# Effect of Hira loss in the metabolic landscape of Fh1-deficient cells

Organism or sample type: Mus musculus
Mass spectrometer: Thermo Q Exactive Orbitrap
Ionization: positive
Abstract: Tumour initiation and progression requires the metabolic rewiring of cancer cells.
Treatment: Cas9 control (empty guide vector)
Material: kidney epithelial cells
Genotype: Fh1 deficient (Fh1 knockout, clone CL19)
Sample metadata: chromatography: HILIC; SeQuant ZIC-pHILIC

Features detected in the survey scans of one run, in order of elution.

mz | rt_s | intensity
151.123 | 152 | 6.9e5
151.032 | 152 | 5.4e5
388.196 | 152 | 4.9e5
675.542 | 152 | 3.7e5
344.227 | 152 | 3.7e5
689.558 | 152 | 3.5e5
270.181 | 152 | 2.8e5
758.220 | 152 | 2.5e5
338.160 | 152 | 2.4e5
172.133 | 152 | 2.0e5
256.175 | 152 | 1.9e5
210.170 | 152 | 1.9e5
524.371 | 154 | 2.1e6
313.175 | 154 | 1.3e6
151.096 | 154 | 1.1e6
284.197 | 154 | 8.2e5
123.092 | 154 | 7.6e5
240.170 | 154 | 6.6e5
813.683 | 154 | 6.3e5
190.097 | 154 | 5.1e5
165.102 | 154 | 3.3e5
242.284 | 154 | 2.4e5
128.107 | 154 | 2.3e5
424.363 | 154 | 1.9e5
343.295 | 155 | 1.9e6
482.360 | 155 | 1.8e6
244.191 | 155 | 1.6e6
226.180 | 155 | 1.5e6
494.324 | 155 | 1.3e6
231.124 | 155 | 1.2e6
438.297 | 155 | 1.1e6
244.133 | 155 | 1.0e6
482.324 | 155 | 9.2e5
214.253 | 155 | 8.9e5
251.139 | 155 | 8.4e5
122.096 | 155 | 7.6e5
244.118 | 155 | 7.6e5
256.165 | 155 | 6.9e5
193.134 | 155 | 6.8e5
466.329 | 155 | 6.7e5
